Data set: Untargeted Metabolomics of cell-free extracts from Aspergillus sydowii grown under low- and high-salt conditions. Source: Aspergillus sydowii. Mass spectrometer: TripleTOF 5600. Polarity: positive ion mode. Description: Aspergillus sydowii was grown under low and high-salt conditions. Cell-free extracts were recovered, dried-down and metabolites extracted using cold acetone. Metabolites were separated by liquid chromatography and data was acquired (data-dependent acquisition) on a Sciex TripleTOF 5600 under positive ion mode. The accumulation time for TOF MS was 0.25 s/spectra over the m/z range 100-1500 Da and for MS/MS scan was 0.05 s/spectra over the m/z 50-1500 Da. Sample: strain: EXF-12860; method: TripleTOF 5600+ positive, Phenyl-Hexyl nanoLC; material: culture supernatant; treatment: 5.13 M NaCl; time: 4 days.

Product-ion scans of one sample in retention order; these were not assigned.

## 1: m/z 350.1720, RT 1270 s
123.115 2.8
124.111 8.4
136.052 56.7
162.064 2.9
218.132 1.7
255.162 1.3
256.155 12.4
350.173 100.0

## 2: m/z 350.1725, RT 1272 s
123.116 3.5
124.112 7.8
133.051 1.0
136.052 50.2
162.068 4.1
218.129 3.8
256.156 10.5
350.171 100.0

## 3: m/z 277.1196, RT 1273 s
75.027 4.7
91.056 3.7
93.037 3.8
117.073 25.4
135.061 2.2
149.076 2.4
217.140 100.0
219.157 51.8
237.168 2.6
277.120 2.5

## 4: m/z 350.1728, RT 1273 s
123.113 4.7
124.114 9.2
136.053 65.6
162.066 4.5
218.137 3.4
256.155 17.1
293.023 1.6
350.174 100.0

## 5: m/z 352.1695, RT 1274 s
123.118 2.5
124.113 7.4
136.055 1.9
137.056 2.0
138.048 54.6
164.071 1.3
220.132 2.4
239.164 1.8
256.156 20.0
352.170 100.0

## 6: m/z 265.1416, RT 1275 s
91.055 3.2
119.085 2.0
135.062 2.1
149.023 3.9
149.079 2.2
217.141 100.0
219.157 85.6
237.168 4.2
245.173 26.6
247.187 19.0

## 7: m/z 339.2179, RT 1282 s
167.112 4.1
213.149 2.6
219.105 5.8
237.114 7.1
247.168 7.1
251.165 10.6
257.105 17.1
265.180 46.6
275.119 2.9
275.169 2.4
293.142 3.9
293.175 100.0
298.131 10.3
321.192 2.1

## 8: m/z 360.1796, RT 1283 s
105.033 6.8
163.076 100.0
249.065 6.7
252.068 2.0
255.131 9.5
256.130 2.0
272.252 3.2
272.271 10.5
273.101 4.2
291.109 4.4
301.134 15.9
302.150 9.6
319.101 11.0
324.028 3.8
324.047 2.3

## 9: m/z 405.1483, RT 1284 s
105.070 100.0
121.065 4.3
317.199 4.7
323.020 59.9
347.153 7.3
405.149 7.0

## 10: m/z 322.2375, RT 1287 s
57.072 2.7
89.061 16.9
106.049 2.5
113.061 2.5
133.089 20.6
146.973 4.3
149.020 2.9
149.105 16.0
151.097 53.5
158.973 13.5
159.950 6.0
160.989 6.1
164.072 3.1
188.013 10.6
188.983 22.1
219.174 5.3
230.003 5.4
232.983 3.6
234.023 38.3
240.135 5.5
243.242 5.6
248.169 9.4
258.057 25.9
258.136 11.5
260.239 7.7
276.122 15.9
276.215 7.9
281.050 10.0
281.072 4.0
287.164 4.0
287.199 6.1
299.204 8.3
304.178 12.5
304.248 8.3
305.274 100.0
307.075 19.8

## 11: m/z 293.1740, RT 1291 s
147.128 2.6
153.059 2.3
163.113 3.6
181.049 12.3
191.104 5.1
209.117 17.7
217.137 3.2
219.106 6.0
219.160 8.7
235.185 2.1
237.113 100.0
245.180 2.4
247.171 2.2
247.183 4.1
265.187 2.0
275.247 4.1

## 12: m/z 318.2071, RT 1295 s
202.117 2.9
206.081 5.6
229.014 2.7
231.031 7.3
231.045 5.6
245.014 4.2
259.054 7.4
259.067 13.0
259.078 6.1
260.068 13.0
262.145 100.0
277.037 20.9
295.059 2.3
318.205 18.8

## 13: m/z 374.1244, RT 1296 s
73.047 3.3
74.055 2.1
233.045 2.4
250.015 2.2
267.986 2.3
268.005 9.1
268.992 22.2
269.993 33.8
271.068 2.6
277.018 2.9
277.187 2.7
284.045 7.4
287.006 2.3
291.049 2.7
305.106 2.8
309.038 2.4
317.077 5.7
333.058 10.1
333.077 31.9
333.103 26.2
351.110 3.0
356.079 5.2
357.071 9.6
358.074 100.0
358.109 2.6
358.836 2.6
361.114 4.6

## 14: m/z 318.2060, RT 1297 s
113.058 3.2
229.024 3.1
231.034 8.6
235.180 4.3
257.024 5.5
259.065 25.9
260.070 12.2
262.144 100.0
272.274 2.5
277.039 20.1
277.060 2.9
277.087 3.6
277.172 3.9
318.204 19.3

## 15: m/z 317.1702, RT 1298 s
84.960 2.1
140.977 2.5
154.993 3.4
157.100 2.0
189.126 11.7
189.136 3.8
203.134 2.4
209.036 2.4
217.141 3.3
225.060 7.0
225.078 2.2
247.057 5.2
252.162 2.3
259.066 100.0
259.205 3.5
261.085 2.5
271.095 4.2
271.157 3.0
271.265 20.6
277.077 17.7
277.178 6.9
278.171 2.7
281.052 2.8
281.123 2.7
283.099 3.2
299.065 2.4
299.155 4.8
301.102 6.0
303.138 3.3
304.140 2.7
305.671 2.2
315.126 2.0

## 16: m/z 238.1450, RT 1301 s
218.144 92.2
220.159 100.0

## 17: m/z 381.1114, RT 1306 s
233.016 5.0
239.164 15.3
289.115 5.6
291.092 33.8
323.114 11.9
381.108 100.0

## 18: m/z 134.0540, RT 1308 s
68.061 6.0
70.067 18.1
88.043 16.9
88.076 100.0
89.940 24.0
93.029 17.4
93.090 61.0
98.969 3.6
98.980 19.8
105.953 33.5
106.077 14.9
115.005 19.4
116.081 3.9
134.052 33.4

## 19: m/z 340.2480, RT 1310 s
85.029 5.5
129.055 4.6
175.112 4.0
193.130 3.5
221.118 69.3
259.175 2.1
267.162 11.5
277.180 21.8
283.050 4.2
299.162 2.2
323.226 100.0

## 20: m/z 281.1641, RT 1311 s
57.072 7.9
58.075 4.0
83.087 4.8
120.082 4.6
121.106 4.6
149.024 64.1
150.029 61.7
151.028 100.0
169.036 8.2
195.951 4.4
206.088 8.3
207.091 5.3
207.174 6.0
212.864 4.6
219.147 6.2
221.154 10.9
223.050 9.4
223.068 18.0
235.130 4.8
239.153 6.5
239.163 8.1
240.061 5.7
240.164 22.0
248.982 13.3
261.202 11.9
263.114 6.8
265.020 54.7
265.061 8.5
281.161 75.7

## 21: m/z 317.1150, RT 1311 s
189.125 17.0
189.138 10.0
209.033 14.0
225.054 18.2
233.002 11.1
246.004 7.6
259.071 23.4
259.209 7.8
264.026 29.5
271.267 47.8
273.062 4.0
277.072 8.1
283.046 24.4
299.115 4.2
317.112 100.0

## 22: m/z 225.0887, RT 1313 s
57.074 1.7
105.034 8.2
122.997 1.5
123.123 1.7
138.964 2.5
139.969 3.5
139.982 1.6
139.993 1.1
142.932 2.1
147.044 5.5
151.032 3.4
151.144 1.1
155.066 3.7
165.070 2.1
167.094 1.7
169.089 4.1
169.119 1.5
179.068 4.6
179.142 1.2
182.961 2.9
183.091 1.3
183.125 1.3
183.961 11.3
184.018 2.6
189.161 1.6
192.969 2.5
192.993 1.9
197.091 4.8
197.152 1.9
207.027 6.2
207.168 1.4
207.186 1.1
207.205 1.8
209.029 44.9
211.010 2.9
225.091 100.0

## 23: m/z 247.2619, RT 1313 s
57.072 88.9
61.027 4.8
61.034 4.8
71.086 79.4
85.099 43.4
89.063 77.3
99.118 38.7
107.088 6.4
113.131 19.6
119.085 33.5
121.106 6.8
128.952 27.9
135.022 7.1
151.050 30.2
155.043 7.7
158.965 33.6
158.974 40.0
158.985 20.7
161.986 31.3
163.140 15.7
173.131 13.5
188.013 59.0
188.985 25.3
191.103 8.5
191.187 51.0
219.168 100.0
219.182 63.7
229.193 74.4
245.181 19.2

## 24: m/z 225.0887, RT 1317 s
57.072 1.2
71.083 1.7
95.084 1.7
105.033 6.9
123.007 1.3
136.934 1.8
137.135 1.8
138.963 5.2
139.970 3.1
141.043 1.2
142.934 1.8
143.002 2.8
147.045 4.7
151.033 2.1
155.075 4.8
161.129 1.4
169.089 3.9
179.059 4.0
182.962 2.3
183.128 1.6
183.962 11.5
183.979 2.4
184.007 2.4
189.170 1.3
197.069 1.3
197.094 4.5
197.128 1.9
201.972 2.3
207.030 4.2
207.139 2.1
207.178 2.4
207.217 1.2
208.035 1.3
209.030 58.2
211.008 3.7
225.092 100.0

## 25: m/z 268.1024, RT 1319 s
69.071 2.7
136.060 86.9
154.964 7.7
177.083 5.8
180.005 2.9
180.124 5.9
195.093 3.0
195.104 15.7
212.062 6.4
222.087 13.5
222.171 6.5
226.946 7.1
227.135 3.3
250.126 12.1
250.155 3.4
250.236 3.5
268.105 100.0

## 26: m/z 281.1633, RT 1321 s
97.101 3.4
149.024 59.7
150.027 95.0
151.029 100.0
192.992 3.1
205.086 4.6
206.087 7.4
207.032 2.9
207.093 22.8
221.099 4.6
221.151 3.0
223.062 8.5
223.161 5.7
225.101 4.4
239.156 3.5
240.165 10.6
248.986 4.9
263.237 10.0
265.021 38.3

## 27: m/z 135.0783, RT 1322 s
61.030 27.9
89.060 100.0
107.085 2.8
117.090 2.3
135.082 17.2

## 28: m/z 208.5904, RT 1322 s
57.072 91.5
123.006 20.7
123.114 13.8
124.117 6.9
132.016 28.5
144.004 7.4
160.055 23.6
160.996 27.6
167.912 8.0
185.919 16.9
188.074 8.5
188.085 25.5
189.045 34.2
190.166 17.1
204.970 13.3
204.982 100.0
204.994 44.5

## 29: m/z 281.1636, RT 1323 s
123.113 2.4
149.023 55.8
150.025 90.7
151.027 100.0
205.081 5.2
206.085 13.7
207.036 3.1
207.092 24.8
235.120 4.5
235.233 4.5
263.196 3.5
265.014 3.6
265.030 9.5

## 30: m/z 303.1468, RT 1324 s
262.046 26.3
262.083 7.5
280.051 3.9
303.144 100.0

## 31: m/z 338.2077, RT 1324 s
60.057 85.7
215.109 4.3
219.165 12.9
219.178 53.9
239.156 4.5
281.054 100.0
297.126 10.0

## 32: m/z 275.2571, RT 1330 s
61.031 19.2
71.088 31.1
85.100 35.4
89.063 100.0
98.972 18.3
99.123 18.3
107.070 58.8
129.123 17.4
131.955 28.2
156.140 30.7
158.975 52.3
160.996 23.4
173.132 20.2
177.088 28.6
182.966 20.8
187.029 35.7
188.982 61.2
190.019 38.1
191.096 17.0
192.978 25.6
199.063 17.3
201.149 39.2
217.160 47.5
229.011 20.9
229.024 23.2
229.072 18.6
233.986 32.9
234.023 96.3
234.052 37.6
247.087 19.3
257.044 64.0
257.113 46.8
257.154 44.3
257.188 34.5
257.218 46.8
258.215 19.7

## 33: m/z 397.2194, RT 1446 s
157.030 2.6
160.996 3.0
172.988 4.3
175.008 4.7
189.025 5.1
197.057 3.3
201.027 3.6
211.076 3.0
229.047 4.5
240.080 3.7
257.083 4.3
259.103 5.5
309.197 2.6
310.168 13.8
311.164 12.2
312.163 2.3
313.145 2.3
315.166 100.0
315.198 6.3
333.175 4.3
333.199 2.7
351.133 2.5
352.191 5.0
356.177 4.2
356.197 12.5
356.220 2.5
397.222 7.1

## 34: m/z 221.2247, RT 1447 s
57.072 12.5
81.070 2.4
83.086 3.5
95.085 2.3
107.087 2.5
109.100 6.2
111.081 10.3
119.085 2.1
121.066 6.6
121.101 3.5
123.118 3.3
133.101 7.2
134.108 2.9
135.081 2.8
135.118 4.3
137.060 2.6
137.094 18.6
147.081 2.7
147.118 2.1
151.076 7.7
151.112 5.9
153.090 18.1
161.095 11.4
163.110 5.7
165.091 52.3
165.162 3.1
175.148 29.9
179.106 4.3
179.148 2.1
193.159 100.0
203.106 2.8
203.145 12.7
203.179 3.7
206.162 12.1
221.228 3.6

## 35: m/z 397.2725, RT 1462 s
175.017 2.5
226.060 5.6
301.866 3.2
309.204 17.4
314.170 3.3
315.164 100.0
323.233 52.3
352.213 3.5
356.187 7.0
356.205 14.0

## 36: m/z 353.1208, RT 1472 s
57.072 2.6
116.052 29.2
148.025 6.1
172.116 100.0
204.088 40.3
295.195 7.4
353.120 3.1

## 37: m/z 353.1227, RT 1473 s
57.072 3.7
88.024 3.5
116.052 37.6
148.030 5.5
172.115 100.0
204.089 46.1
280.027 3.6
295.199 4.3

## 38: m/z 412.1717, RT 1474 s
60.057 100.0
116.054 4.0
172.113 27.0
204.079 2.7
279.220 6.2
295.196 30.5
296.204 4.8
313.167 8.3
324.239 6.7
330.181 5.1
338.260 5.2
353.126 7.0
354.237 10.6
371.187 16.2
394.084 5.6

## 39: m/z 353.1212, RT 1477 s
57.073 2.6
88.021 2.5
116.053 27.7
148.026 5.7
172.116 100.0
204.088 38.5
295.190 2.0

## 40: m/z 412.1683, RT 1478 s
59.061 3.5
60.057 100.0
148.028 7.4
172.115 39.8
278.061 5.1
295.199 48.2
313.170 25.5
313.194 9.4
320.240 10.9
330.181 4.1
353.169 11.4
354.229 2.9
354.249 11.4
371.163 16.1
371.249 11.7
412.165 9.2
